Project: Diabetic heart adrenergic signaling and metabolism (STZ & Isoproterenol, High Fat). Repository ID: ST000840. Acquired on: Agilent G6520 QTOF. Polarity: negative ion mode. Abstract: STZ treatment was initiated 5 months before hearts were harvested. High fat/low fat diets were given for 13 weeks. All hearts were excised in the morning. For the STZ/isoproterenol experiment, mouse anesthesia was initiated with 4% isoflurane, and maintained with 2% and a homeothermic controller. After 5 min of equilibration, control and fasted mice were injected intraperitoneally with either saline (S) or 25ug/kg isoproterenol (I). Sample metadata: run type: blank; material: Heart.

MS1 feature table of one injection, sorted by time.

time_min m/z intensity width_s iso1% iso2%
9.41 204.914 5.6e2 24 - -
9.42 271.099 7.1e2 9 - -
9.44 130.991 5.7e2 6 - -
9.46 157.123 7.6e2 34 - -
9.47 234.997 5.1e2 11 - -
9.49 136.934 6.7e2 34 - -
9.51 130.993 6.5e2 37 - -
9.51 280.984 6.4e2 45 - -
9.52 176.983 1.2e3 17 - -
9.52 194.907 1.1e3 25 - -
9.52 265.028 5.6e2 31 - -
9.52 152.938 5.3e2 25 - -
9.54 208.072 8.0e2 30 - -
9.57 877.947 5.9e2 31 - -
9.59 275.109 6.2e2 20 - -
9.59 132.920 5.9e2 10 - -
9.59 263.004 5.5e2 33 - -
9.61 637.213 6.1e2 15 - -
9.62 233.044 1.2e3 45 - -
9.62 111.000 5.7e2 10 - -
9.64 344.850 7.1e2 8 - -
9.64 204.913 5.8e2 25 - -
9.66 174.059 5.8e2 29 - -
9.67 152.940 5.9e2 12 - -
9.69 200.890 1.3e3 48 - -
9.69 120.036 6.5e2 12 - -
9.69 162.959 6.3e2 35 - -
9.69 352.865 5.9e2 23 - -
9.71 635.213 8.8e2 16 - -
9.71 248.895 8.4e2 33 - -
9.71 294.906 5.4e2 25 - -
9.72 198.956 8.2e2 29 - -
9.72 140.934 6.0e2 23 - -
9.72 745.926 5.6e2 6 - -
9.74 176.983 1.1e3 22 - -
9.74 392.292 6.6e2 11 - -
9.74 613.898 6.1e2 29 - -
9.76 275.104 6.0e2 14 - -
9.77 238.886 1.3e3 35 - -
9.77 162.962 8.0e2 26 - -
9.77 182.923 7.9e2 14 - -
9.77 711.942 7.6e2 63 - -
9.77 406.157 7.0e2 23 - -
9.77 636.212 5.3e2 44 - -
9.79 228.931 1.1e3 24 - -
9.79 362.819 8.1e2 7 - -
9.79 306.856 7.6e2 34 - -
9.79 134.972 5.5e2 23 - -
9.80 286.894 1.1e3 25 - -
9.80 156.955 7.5e2 12 - -
9.82 138.941 8.4e2 27 - -
9.84 285.099 7.0e2 27 - -
9.84 164.978 6.8e2 8 - -
9.84 208.070 6.6e2 18 - -
9.85 304.857 1.1e3 37 - -
9.89 298.840 6.5e2 21 - -
9.90 240.883 9.3e2 45 - -
9.90 260.845 6.6e2 42 - -
9.92 274.051 6.8e2 12 - -
9.94 194.911 9.8e2 8 - -
9.94 199.805 6.3e2 19 - -
9.94 637.212 5.9e2 6 - -
9.94 134.974 5.1e2 8 - -
9.94 156.953 5.1e2 5 - -
9.97 316.808 5.5e2 32 - -
9.97 637.201 5.3e2 5 - -
9.99 233.002 1.0e3 6 - -
9.99 115.041 7.0e2 23 - -
10.02 250.835 7.4e2 31 - -
10.04 171.139 5.4e2 54 - -
10.05 274.053 1.0e3 31 - -
10.05 199.804 8.3e2 22 - -
10.07 132.916 7.7e2 16 - -
10.07 248.837 6.6e2 23 - -
10.07 154.880 6.3e2 24 - -
10.09 195.811 1.1e3 31 - -
10.12 257.924 1.3e3 12 - -
10.12 162.840 1.1e3 16 - -
10.12 160.842 1.1e3 24 - -
10.12 345.087 7.1e2 9 - -
10.12 214.917 6.0e2 12 - -
10.12 152.937 5.9e2 20 - -
10.14 421.227 1.2e3 26 - -
10.14 325.030 1.1e3 32 - -
10.14 367.244 8.0e2 22 - -
10.15 198.955 1.2e3 16 - -
10.15 326.759 7.7e2 7 - -
10.15 196.904 7.3e2 11 - -
10.15 311.914 6.7e2 11 - -
10.15 444.132 5.6e2 33 - -
10.15 96.924 5.3e2 7 - -
10.17 259.921 1.1e3 14 - -
10.17 249.036 9.6e2 20 - -
10.17 176.896 9.5e2 7 - -
10.17 210.841 6.6e2 11 - -
10.17 276.931 6.1e2 11 - -
10.19 135.895 7.9e2 28 - -
10.20 991.952 1.0e3 207 - -
10.24 289.062 7.7e2 15 - -
10.24 345.091 7.4e2 23 - -
10.25 258.851 9.8e2 9 - -
10.27 177.039 6.2e2 13 - -
10.27 406.160 5.9e2 69 - -
10.29 186.114 5.7e2 9 - -
10.30 240.884 9.0e2 12 - -
10.30 211.079 7.7e2 65 - -
10.30 146.027 5.6e2 29 - -
10.34 286.896 1.3e3 9 - -
10.34 228.933 9.4e2 5 - -
10.34 362.820 5.5e2 6 - -
10.34 344.849 5.2e2 12 - -
10.34 406.155 5.1e2 18 - -
10.35 289.067 6.5e2 8 - -
10.35 98.952 6.0e2 32 - -
10.37 275.105 6.0e2 38 - -
10.37 157.123 6.0e2 32 - -
10.39 248.895 8.2e2 19 - -
10.39 156.956 6.6e2 10 - -
10.42 240.882 9.5e2 29 - -
10.42 174.059 7.3e2 18 - -
10.42 134.972 5.9e2 27 - -
10.44 304.858 1.0e3 41 - -
10.44 233.043 8.6e2 14 - -
10.44 208.072 5.2e2 24 - -
10.45 256.850 1.2e3 10 - -
10.45 444.137 6.0e2 16 - -
10.47 233.004 8.5e2 9 - -
10.47 294.908 7.6e2 7 - -
10.47 636.215 6.5e2 46 - -
10.47 256.236 5.8e2 37 - -
10.50 286.899 8.9e2 9 - -
10.50 285.099 8.4e2 27 - -
10.50 345.087 5.5e2 7 - -
10.52 180.999 7.0e2 6 - -
10.52 380.976 6.8e2 23 - -
10.52 187.042 6.3e2 5 - -
10.52 152.884 5.6e2 43 - -
10.52 487.283 5.6e2 24 - -
10.53 249.036 6.1e2 25 - -
10.55 248.894 8.8e2 26 - -
10.55 352.863 7.0e2 22 - -
10.55 265.026 5.8e2 12 - -
10.57 294.903 7.4e2 18 - -
10.58 233.001 9.6e2 39 - -
10.58 938.996 7.9e2 146 - -
10.58 306.855 7.2e2 31 - -
10.62 164.978 8.6e2 25 - -
10.62 162.960 7.4e2 42 - -
10.63 137.036 9.4e2 13 - -
10.63 828.992 7.4e2 56 - -
10.63 156.955 6.3e2 13 - -
10.63 118.968 5.7e2 20 - -
10.63 135.895 5.6e2 31 - -
10.68 271.100 6.5e2 31 - -
10.68 345.091 6.2e2 19 - -
10.70 1010.012 6.9e2 7 - -
10.72 603.962 7.0e2 39 - -
10.72 150.887 5.1e2 30 - -
10.75 285.097 5.7e2 26 - -
10.75 182.925 5.6e2 40 - -
10.77 274.053 6.2e2 13 - -
10.80 208.934 6.8e2 21 - -
10.80 938.988 6.6e2 9 - -
10.80 271.097 5.3e2 6 - -
10.83 258.848 7.0e2 25 - -
10.87 164.980 8.6e2 56 - -
10.88 249.036 7.6e2 12 - -
10.88 181.002 6.1e2 13 - -
10.90 194.910 1.1e3 31 - -
10.92 256.853 9.2e2 39 - -
10.92 487.284 6.1e2 7 - -
10.93 98.952 7.3e2 11 - -
10.93 421.229 6.6e2 50 - -
10.93 285.101 5.6e2 24 - -
10.95 274.050 7.5e2 10 - -
10.98 208.937 9.5e2 7 - -
10.98 288.900 5.3e2 14 - -
11.00 248.897 6.5e2 7 - -
11.00 981.299 5.8e2 12 - -
11.02 603.959 7.7e2 29 - -
11.02 116.929 6.3e2 42 - -
11.03 198.956 8.6e2 90 - -
11.05 286.904 8.9e2 28 - -
11.07 405.154 1.3e3 7 - -
11.07 248.973 9.5e2 14 - -
11.07 233.043 8.2e2 24 - -
11.08 637.208 6.5e2 69 - -
11.10 487.276 7.6e2 22 - -
11.13 258.921 9.6e2 38 - -
11.20 289.064 6.7e2 7 - -
11.20 228.930 6.0e2 14 - -
11.20 135.895 5.6e2 23 - -
11.21 138.942 7.4e2 61 - -
11.21 249.041 6.8e2 10 - -
11.21 444.134 6.5e2 47 - -
11.21 196.903 5.8e2 28 - -
11.21 211.081 5.2e2 8 - -
11.23 248.975 1.0e3 10 - -
11.23 285.097 6.4e2 8 - -
11.23 192.073 5.2e2 10 - -
11.25 258.850 6.8e2 9 - -
11.25 156.953 5.1e2 12 - -
11.26 325.029 1.3e3 36 - -
11.26 433.291 7.2e2 7 - -
11.26 174.063 6.6e2 6 - -
11.28 120.038 7.3e2 16 - -
11.28 487.284 7.1e2 11 - -
11.28 461.277 5.8e2 16 - -
11.28 392.287 5.6e2 9 - -
11.30 204.914 6.4e2 15 - -
11.33 200.890 7.8e2 27 - -
11.33 613.898 5.2e2 39 - -
11.35 210.930 6.7e2 21 - -
11.35 258.848 5.8e2 7 - -
11.36 405.158 1.2e3 81 - -
11.36 345.092 1.0e3 16 - -
11.38 120.040 7.2e2 6 - -
11.38 285.100 5.5e2 13 - -
11.38 433.295 5.5e2 29 - -
11.40 232.999 6.6e2 5 - -
11.43 421.225 7.3e2 13 - -
11.43 238.886 6.7e2 33 - -
11.43 433.288 5.9e2 6 - -
11.48 444.134 6.6e2 73 - -
11.48 174.953 6.2e2 23 - -
11.51 234.925 5.8e2 26 - -
11.51 691.975 5.6e2 7 - -
11.53 635.213 1.2e3 10 - -
11.53 345.089 1.1e3 13 - -
11.53 174.060 5.7e2 28 - -
11.55 327.027 7.8e2 14 - -
11.55 367.244 7.7e2 25 - -
11.55 489.282 5.3e2 5 - -
11.56 275.106 6.5e2 29 - -
11.58 828.991 6.6e2 30 - -
11.58 347.095 5.7e2 17 - -
11.60 248.972 1.0e3 33 - -
11.60 210.932 7.3e2 7 - -
11.60 120.040 6.9e2 8 - -
11.60 487.274 5.8e2 10 - -
11.60 172.831 5.6e2 11 - -
11.60 339.034 5.6e2 38 - -
11.61 327.031 7.4e2 6 - -
11.63 331.269 5.9e2 21 - -
11.66 195.811 1.2e3 45 - -
11.66 635.209 1.2e3 156 61 69
11.68 407.279 5.6e2 7 - -
11.70 198.895 6.6e2 22 - -
11.70 208.071 5.8e2 34 - -
11.71 421.232 6.6e2 6 - -
11.71 447.274 6.2e2 29 - -
11.73 120.040 5.7e2 6 - -
11.74 487.284 8.6e2 17 - -
11.74 339.036 6.3e2 29 - -
11.74 515.284 5.3e2 40 - -
11.76 234.921 7.6e2 16 - -
11.76 132.869 6.5e2 9 - -
11.76 316.064 5.3e2 20 - -
11.79 173.958 6.1e2 44 - -
11.81 489.276 6.1e2 16 - -
11.83 487.275 8.5e2 10 - -
11.83 208.073 5.9e2 8 - -
11.83 174.056 5.8e2 15 - -
11.84 367.242 6.3e2 42 - -
11.88 326.029 5.6e2 12 - -
11.88 172.830 5.2e2 24 - -
11.89 327.027 7.7e2 38 - -
11.89 276.052 7.4e2 30 - -
11.89 519.114 6.2e2 17 - -
11.91 447.269 7.4e2 11 - -
11.91 196.903 7.4e2 43 - -
11.91 217.002 5.3e2 13 - -
11.91 486.251 5.1e2 20 - -
11.93 135.895 5.9e2 59 - -
11.93 388.130 5.1e2 11 - -
11.94 470.253 7.2e2 45 - -
11.94 195.907 7.1e2 23 - -
11.96 249.038 1.2e3 64 - -
11.96 461.271 6.7e2 7 - -
11.96 407.276 5.9e2 8 - -
11.98 347.089 5.9e2 32 - -
11.98 693.970 5.2e2 60 - -
12.01 711.946 6.7e2 18 - -
12.03 991.952 8.4e2 27 - -
12.04 162.839 1.1e3 155 - -
12.04 444.140 7.0e2 10 - -
12.06 132.869 6.6e2 13 - -
12.08 176.043 7.8e2 7 - -
12.09 487.281 9.1e2 29 - -
12.09 432.260 5.2e2 10 - -
12.11 198.954 8.3e2 37 - -
12.11 463.279 5.4e2 19 - -
12.13 347.086 6.4e2 20 - -
12.14 211.078 5.9e2 26 - -
12.16 176.897 8.0e2 39 - -
12.16 347.093 7.4e2 6 - -
12.18 407.281 7.9e2 13 - -
12.18 519.108 7.3e2 22 - -
12.18 198.893 6.8e2 14 - -
12.18 463.269 5.6e2 13 - -
12.18 515.278 5.1e2 17 - -
12.19 199.805 8.9e2 79 - -
12.19 388.133 7.1e2 7 - -
12.19 331.267 5.5e2 53 - -
12.21 176.048 7.8e2 5 - -
12.21 156.948 5.3e2 10 - -
12.23 461.277 6.4e2 18 - -
12.23 292.889 5.1e2 16 - -
12.24 188.941 6.5e2 6 - -
12.24 287.913 5.1e2 26 - -
12.26 991.953 1.0e3 137 - -
12.26 711.938 7.0e2 31 - -
12.28 249.040 1.1e3 15 - -
12.28 176.896 6.2e2 14 - -
12.28 195.907 6.0e2 19 - -
12.28 268.906 5.8e2 21 - -
12.29 447.272 6.6e2 12 - -
12.29 217.003 5.5e2 27 - -
12.33 433.294 1.1e3 68 - -
12.34 329.095 6.4e2 8 - -
12.34 449.283 5.5e2 18 - -
12.36 519.112 5.9e2 20 - -
12.36 432.264 5.2e2 28 - -
12.38 188.937 7.8e2 24 - -
12.38 132.868 7.4e2 8 - -
12.38 447.268 6.6e2 12 - -
12.39 248.973 1.2e3 42 - -
12.39 199.805 9.1e2 48 - -
12.39 339.037 7.8e2 37 - -
12.41 174.955 9.0e2 32 - -
12.41 501.262 6.9e2 23 - -
12.41 637.207 5.7e2 8 - -
12.41 211.081 5.4e2 9 - -
12.42 442.136 1.3e3 52 - -
12.42 275.104 5.2e2 52 - -
12.44 461.276 6.9e2 13 - -
12.46 274.053 1.3e3 61 - -
12.46 405.161 1.0e3 17 - -
12.46 199.806 5.8e2 17 - -
12.46 503.273 5.6e2 12 - -
12.46 635.355 5.3e2 19 - -
12.46 168.836 5.1e2 22 - -
12.47 219.846 6.0e2 56 - -
12.54 327.024 8.1e2 28 - -
12.54 515.281 5.8e2 8 - -
12.56 276.050 5.8e2 52 - -
12.57 263.007 5.5e2 16 - -
12.57 336.897 5.2e2 28 - -
12.61 487.283 1.1e3 17 - -
12.61 447.274 7.4e2 17 - -
12.61 287.909 5.7e2 19 - -
12.64 405.160 1.0e3 35 - -
12.64 489.283 9.3e2 17 - -
12.64 233.044 5.7e2 9 - -
12.64 465.142 5.5e2 10 - -
12.66 214.916 9.0e2 45 - -
12.67 176.898 9.5e2 26 - -
12.67 174.060 8.1e2 118 - -
12.69 116.966 1.2e3 25 - -
12.69 461.281 8.0e2 11 - -
12.69 263.006 5.6e2 5 - -
12.69 391.284 5.5e2 6 - -
12.71 487.277 9.1e2 8 - -
12.71 711.944 5.9e2 13 - -
12.74 176.900 8.8e2 6 - -
12.74 272.885 7.6e2 13 - -
12.74 176.982 7.0e2 47 - -
12.76 196.904 1.0e3 40 - -
12.76 198.953 9.9e2 24 - -
12.76 489.275 8.5e2 7 - -
12.76 711.932 6.8e2 10 - -
12.76 503.280 6.0e2 13 - -
12.76 208.070 5.6e2 45 - -
12.77 156.950 5.6e2 21 - -
12.77 289.063 5.5e2 25 - -
12.79 691.976 6.0e2 129 - -
12.82 463.276 5.7e2 16 - -
12.87 172.830 6.3e2 18 - -
12.87 501.259 6.2e2 15 - -
12.87 339.040 5.7e2 8 - -
12.89 461.279 9.0e2 7 - -
12.89 176.044 8.9e2 8 - -
12.89 327.026 8.0e2 19 - -
12.89 407.284 6.2e2 13 - -
12.89 138.938 5.7e2 8 - -
12.89 276.047 5.2e2 13 - -
12.91 828.989 9.5e2 88 - -
12.92 447.268 6.7e2 8 - -
12.92 501.269 6.5e2 9 - -
12.92 329.093 5.1e2 22 - -
12.96 473.288 5.6e2 17 - -
12.97 405.154 7.7e2 7 - -
12.97 174.057 7.3e2 14 - -
12.97 132.866 5.1e2 11 - -
12.99 390.252 5.2e2 25 - -
13.02 339.032 5.3e2 14 - -
13.04 347.088 7.2e2 12 - -
13.04 501.273 5.3e2 9 - -
13.05 487.281 1.1e3 11 - -
13.07 487.286 1.3e3 22 - -
